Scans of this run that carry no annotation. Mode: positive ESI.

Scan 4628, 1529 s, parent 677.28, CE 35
INTENSE | 645.29; 659.20
MODERATE | 627.32; 637.84; 649.15; 303.31
FAINT | 520.14; 515.61; 501.09; 383.13; 364.13; 656.62; 654.70; 379.32; 508.29; 616.57; 529.14; 609.35

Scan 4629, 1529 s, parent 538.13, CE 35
INTENSE | 362.14; 361.16

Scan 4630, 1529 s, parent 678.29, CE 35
INTENSE | 660.10
MODERATE | 646.08; 553.31
FAINT | 628.18; 568.27; 663.02; 586.88; 564.86; 537.81; 442.12; 428.14; 576.15; 376.26; 458.82; 560.23; 575.17; 543.82; 415.11

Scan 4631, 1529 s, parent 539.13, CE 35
INTENSE | 363.11; 362.15; 361.15

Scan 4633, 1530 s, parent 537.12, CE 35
INTENSE | 361.09

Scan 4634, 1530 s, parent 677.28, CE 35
INTENSE | 645.22; 658.96
MODERATE | 627.14; 659.57; 522.22; 641.26; 506.40; 501.03; 648.03
FAINT | 633.39; 519.96; 429.35; 553.28; 559.87; 303.20; 615.37; 345.00; 639.39

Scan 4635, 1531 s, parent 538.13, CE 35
INTENSE | 362.11; 361.09

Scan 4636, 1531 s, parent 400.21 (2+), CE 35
INTENSE | 592.25; 296.78; 180.17
MODERATE | 447.20; 391.38; 208.20; 377.41; 593.29; 325.20; 644.33; 662.28; 146.23; 319.21; 156.29; 649.27
FAINT | 473.26; 663.23; 448.27

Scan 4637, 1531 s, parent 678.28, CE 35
INTENSE | 646.22; 660.31
MODERATE | 627.89; 645.01; 659.28; 628.49; 493.65; 638.36; 601.65; 647.08; 665.08
FAINT | 662.57; 336.18; 654.33; 522.94; 642.40; 537.17; 360.08

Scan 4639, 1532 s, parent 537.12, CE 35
INTENSE | 361.07

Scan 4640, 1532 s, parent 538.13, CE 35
INTENSE | 361.09; 362.09

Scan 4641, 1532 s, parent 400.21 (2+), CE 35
INTENSE | 592.24; 296.85; 447.24; 180.27
MODERATE | 593.30; 662.29; 208.18; 377.14; 325.18; 391.23; 644.29; 146.25; 473.30; 649.25; 319.22; 156.20
FAINT | 353.19; 377.75

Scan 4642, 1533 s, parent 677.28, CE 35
INTENSE | 645.19; 659.01; 627.19
MODERATE | 641.08
FAINT | 565.93; 520.17; 609.19; 559.70; 612.79; 563.83; 522.07; 558.12; 652.64; 506.27; 619.30; 299.25

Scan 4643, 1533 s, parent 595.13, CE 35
INTENSE | 347.08

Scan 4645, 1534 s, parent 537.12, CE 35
INTENSE | 361.12

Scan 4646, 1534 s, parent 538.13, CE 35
INTENSE | 362.13
MODERATE | 361.17

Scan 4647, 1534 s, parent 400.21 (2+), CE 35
INTENSE | 592.24; 296.79; 180.19
MODERATE | 377.31; 391.33; 447.24; 208.12; 593.30; 325.36; 662.32; 319.15; 644.29; 649.23; 146.20; 546.23; 650.35; 473.22
FAINT | 353.22

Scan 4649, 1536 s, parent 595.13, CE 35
INTENSE | 347.08

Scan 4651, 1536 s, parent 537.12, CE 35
INTENSE | 361.10

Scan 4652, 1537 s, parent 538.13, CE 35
INTENSE | 361.16
MODERATE | 362.13

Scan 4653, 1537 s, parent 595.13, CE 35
INTENSE | 347.06

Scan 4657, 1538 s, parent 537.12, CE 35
INTENSE | 361.10

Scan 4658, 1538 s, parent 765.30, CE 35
INTENSE | 608.13; 733.23
MODERATE | 729.20; 576.20; 550.24; 747.14; 715.08
FAINT | 705.18; 697.27; 689.22; 673.16; 593.88

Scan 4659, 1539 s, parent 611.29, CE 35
INTENSE | 450.25; 399.29; 449.20; 398.18
MODERATE | 579.15; 397.19; 448.18; 438.19; 195.11; 437.28
FAINT | 366.27; 368.25; 196.08; 370.31; 367.18; 436.30; 369.18; 237.11

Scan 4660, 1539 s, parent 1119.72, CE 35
INTENSE | 1082.59
MODERATE | 1007.49; 1013.28; 1052.12; 1097.63; 669.59; 679.55; 644.63
FAINT | 405.97; 593.55; 611.37; 1083.37

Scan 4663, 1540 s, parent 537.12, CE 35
INTENSE | 361.09

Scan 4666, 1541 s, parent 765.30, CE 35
INTENSE | 608.12; 733.19
MODERATE | 729.09; 576.09; 747.14; 550.22; 715.08
FAINT | 697.11; 689.23; 705.24

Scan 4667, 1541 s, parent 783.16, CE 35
INTENSE | 359.16
MODERATE | 344.10
FAINT | 606.99; 343.13

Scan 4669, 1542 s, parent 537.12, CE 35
INTENSE | 361.12

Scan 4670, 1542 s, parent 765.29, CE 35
INTENSE | 608.11; 733.21
MODERATE | 729.19; 576.19; 747.06; 715.28; 550.18
FAINT | 705.26; 697.18; 689.19; 532.25; 594.09; 673.17

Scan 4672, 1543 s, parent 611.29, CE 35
INTENSE | 450.26; 399.17; 449.20; 398.17
MODERATE | 579.24; 397.17; 448.19; 438.23; 367.15; 366.25; 195.14; 437.23
FAINT | 369.12; 436.30; 236.17; 196.22; 368.12; 365.26

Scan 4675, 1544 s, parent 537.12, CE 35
INTENSE | 361.11
MODERATE | 347.10

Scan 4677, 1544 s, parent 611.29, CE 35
INTENSE | 399.22; 450.28; 449.28; 398.24; 579.20
MODERATE | 397.16; 448.35; 195.13; 367.12; 438.23; 366.14; 196.21; 369.21
FAINT | 236.23; 437.15; 368.19; 370.38; 593.16

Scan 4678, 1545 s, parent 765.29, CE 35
INTENSE | 608.09; 733.16
MODERATE | 729.27; 576.24; 550.20; 747.17; 715.22; 697.17; 689.12
FAINT | 705.12; 593.99; 575.63

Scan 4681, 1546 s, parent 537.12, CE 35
INTENSE | 361.08
MODERATE | 347.12

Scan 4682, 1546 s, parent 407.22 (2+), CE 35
INTENSE | 592.23
MODERATE | 296.79; 194.20; 593.28; 222.21; 447.21
FAINT | 398.20; 332.22; 676.29; 319.11; 658.43; 574.28; 473.27; 384.30

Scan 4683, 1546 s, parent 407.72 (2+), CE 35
INTENSE | 592.22
MODERATE | 593.23; 296.81; 194.19; 222.10; 447.18
FAINT | 398.34; 319.07; 658.40; 146.27; 594.31; 332.06; 676.30; 156.22

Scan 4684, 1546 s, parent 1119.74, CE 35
INTENSE | 1056.32; 1078.86; 1096.39; 1103.33
MODERATE | 943.13; 957.25; 658.30; 988.18; 1100.97; 929.17
FAINT | 825.29

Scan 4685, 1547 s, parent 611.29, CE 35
INTENSE | 450.25; 399.30; 449.20; 398.21
MODERATE | 579.25; 397.18; 448.18; 438.21; 370.26; 195.12; 366.27; 367.22; 437.10
FAINT | 196.18; 369.26; 236.26; 365.18; 237.28

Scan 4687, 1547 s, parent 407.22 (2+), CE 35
INTENSE | 592.29
MODERATE | 194.28; 296.72; 593.36; 222.20; 447.18
FAINT | 398.45; 297.35; 332.15; 319.23; 384.20; 156.20; 658.43; 146.21

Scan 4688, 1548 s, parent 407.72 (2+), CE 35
INTENSE | 592.27
MODERATE | 194.21; 296.80; 593.29; 222.09; 447.26; 398.36
FAINT | 676.31; 384.37; 332.09; 594.27; 658.28; 146.24; 319.15; 156.19

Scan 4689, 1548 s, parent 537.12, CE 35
INTENSE | 361.10
MODERATE | 347.13

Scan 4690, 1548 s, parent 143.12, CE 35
INTENSE | 125.17
MODERATE | 122.16
FAINT | 122.79; 97.24

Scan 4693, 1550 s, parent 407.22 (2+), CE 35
INTENSE | 592.27
MODERATE | 296.89; 194.20; 593.31; 222.14; 447.21; 398.24
FAINT | 332.27; 676.32; 658.28; 319.20; 146.26

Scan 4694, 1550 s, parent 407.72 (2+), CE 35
INTENSE | 592.24
MODERATE | 296.81; 194.19; 593.28; 222.11; 447.24; 398.46; 332.33
FAINT | 658.41; 384.15; 594.26; 319.07; 676.25; 156.24; 146.24

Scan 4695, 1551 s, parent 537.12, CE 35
INTENSE | 361.12; 347.09

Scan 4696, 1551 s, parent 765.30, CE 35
INTENSE | 733.17; 608.10
MODERATE | 576.22; 550.25; 715.17; 729.09; 747.11
FAINT | 705.11; 697.15; 673.13; 689.11; 593.99; 401.24

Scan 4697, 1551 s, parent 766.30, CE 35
INTENSE | 734.15
MODERATE | 609.20; 577.10; 608.23; 551.21; 716.15; 576.05; 733.18
FAINT | 748.12; 706.12; 730.12; 690.25; 550.14; 698.18; 674.17

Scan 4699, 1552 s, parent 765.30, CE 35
INTENSE | 733.17; 608.09
MODERATE | 576.12; 550.23; 715.19; 729.11
FAINT | 747.15; 705.22; 689.20; 697.19; 401.13; 673.21; 594.08

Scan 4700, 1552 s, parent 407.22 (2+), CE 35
INTENSE | 592.28
MODERATE | 296.84; 194.18; 593.28; 222.16; 398.46; 447.20
FAINT | 319.14; 658.21; 384.32; 146.21; 676.27; 156.26; 332.17

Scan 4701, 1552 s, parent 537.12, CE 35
INTENSE | 361.08
MODERATE | 347.11

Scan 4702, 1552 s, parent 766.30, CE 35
INTENSE | 734.11; 609.14
MODERATE | 733.15; 608.12; 577.18; 576.16; 551.16; 716.16; 550.15; 730.17; 748.11
FAINT | 706.21; 729.13; 690.24; 715.08; 698.28; 705.13; 747.11

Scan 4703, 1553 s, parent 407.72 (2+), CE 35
INTENSE | 592.21
MODERATE | 296.87; 194.19; 593.22; 222.09; 447.30; 398.25; 332.36
FAINT | 594.32; 195.31; 676.25; 319.17; 658.30; 146.28; 399.04; 473.29

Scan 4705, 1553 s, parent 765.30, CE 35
INTENSE | 733.15; 608.19
MODERATE | 576.13; 550.27; 715.12; 729.13; 705.26; 697.21; 747.14
FAINT | 594.03; 689.16; 673.15; 401.23; 607.56

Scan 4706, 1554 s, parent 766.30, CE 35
INTENSE | 734.14; 733.12; 609.12
MODERATE | 608.11; 577.18; 576.13; 550.15; 716.22; 551.18; 748.22; 730.21; 706.22; 715.20
FAINT | 705.17; 729.09; 674.31; 747.17; 690.10

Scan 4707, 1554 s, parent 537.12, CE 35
INTENSE | 361.14
MODERATE | 347.06

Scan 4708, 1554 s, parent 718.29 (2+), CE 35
INTENSE | 564.15; 652.14; 1303.31
MODERATE | 579.22; 849.16; 586.17; 513.32; 1127.37; 995.27; 498.14; 313.16; 630.17; 571.17; 542.21; 467.10; 801.00
FAINT | 625.19; 695.21

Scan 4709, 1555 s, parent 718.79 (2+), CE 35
INTENSE | 564.29; 652.45
MODERATE | 1303.31; 849.31; 586.43; 579.29; 313.22; 995.32; 1304.33; 630.31; 513.18; 542.26; 704.34; 579.90; 498.37; 801.14; 629.46; 695.48

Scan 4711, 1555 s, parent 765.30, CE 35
INTENSE | 733.16; 608.08
MODERATE | 576.17; 550.20; 715.11; 729.11; 705.14
FAINT | 697.15; 747.24; 689.31; 594.04; 673.07; 401.13

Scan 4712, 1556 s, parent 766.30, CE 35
INTENSE | 734.22
MODERATE | 609.15; 577.24; 608.23; 733.38; 576.19; 730.09; 551.22; 716.22; 748.13; 706.20
FAINT | 690.19; 550.28; 674.13; 698.33; 595.15

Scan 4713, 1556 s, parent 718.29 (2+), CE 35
INTENSE | 564.25; 652.09
MODERATE | 1303.33; 579.07; 849.24; 1127.25; 995.42; 513.08; 313.18; 542.14; 630.12; 571.14; 586.22
FAINT | 629.12; 695.12; 524.27; 533.28; 704.25

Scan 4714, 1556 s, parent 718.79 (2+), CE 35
INTENSE | 652.34; 564.23
MODERATE | 1303.27; 849.33; 498.36; 542.20; 995.27; 579.13; 513.31; 1304.26; 586.18; 425.35; 1127.24; 579.78; 570.19
FAINT | 571.11; 850.43; 313.17

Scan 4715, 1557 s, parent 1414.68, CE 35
INTENSE | 1357.88
MODERATE | 1211.02; 1058.54; 1384.48
FAINT | 1381.89

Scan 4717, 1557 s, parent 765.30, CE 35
INTENSE | 733.16; 608.09
MODERATE | 576.11; 550.15; 715.11; 729.23; 747.04; 705.14
FAINT | 594.14; 697.23; 689.23; 673.12; 401.17

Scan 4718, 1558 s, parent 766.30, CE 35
INTENSE | 734.11; 733.15; 608.14
MODERATE | 609.17; 577.14; 576.17; 550.13; 716.11; 551.15; 730.26; 715.12; 748.14; 747.07; 706.12
FAINT | 729.17; 690.21; 705.09; 698.21

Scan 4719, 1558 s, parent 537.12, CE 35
INTENSE | 361.12

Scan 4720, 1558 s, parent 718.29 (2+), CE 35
INTENSE | 564.13; 652.10; 1303.22
MODERATE | 579.23; 849.26; 704.19; 700.23; 636.91; 586.15; 995.34; 542.25; 388.08; 513.17; 1127.06; 541.34; 629.17; 1170.88; 555.24

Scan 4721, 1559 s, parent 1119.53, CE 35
INTENSE | 964.26; 909.37; 1099.97; 719.02
MODERATE | 955.48; 1086.46; 980.62; 967.27; 810.25; 968.93; 841.61; 437.60
FAINT | 590.05; 328.38; 722.74

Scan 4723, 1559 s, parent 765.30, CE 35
INTENSE | 733.18; 608.09
MODERATE | 576.15; 550.21; 715.16; 705.10; 729.19
FAINT | 747.24; 697.16; 689.14; 673.07; 594.06; 401.19

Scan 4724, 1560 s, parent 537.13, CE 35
INTENSE | 361.09

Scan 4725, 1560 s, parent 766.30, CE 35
INTENSE | 734.23
MODERATE | 609.23; 577.22; 716.12; 608.27; 551.24; 733.36; 730.14; 706.05; 576.17
FAINT | 674.15; 748.22; 698.31; 550.19; 595.10; 690.30

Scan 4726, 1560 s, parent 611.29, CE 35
INTENSE | 450.30; 399.21; 449.25; 398.24
MODERATE | 579.30; 397.24; 448.20; 438.21; 196.12; 195.14; 369.18; 366.22; 367.21; 437.16
FAINT | 363.16; 578.29; 593.15; 370.28

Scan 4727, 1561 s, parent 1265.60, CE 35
INTENSE | 1047.16; 837.76; 1248.59; 1217.47
MODERATE | 590.30; 753.72; 1088.20; 1003.24

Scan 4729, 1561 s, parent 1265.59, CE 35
INTENSE | 744.60; 566.20; 648.55
MODERATE | 820.44; 869.60; 1244.95

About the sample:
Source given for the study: Spinacia oleracea
Instrument: LTQ-FT (Thermo Fisher Scientific)
Sample: organism: Spinacia oleracea; cultivar: Nihon; tissue: leaf
Data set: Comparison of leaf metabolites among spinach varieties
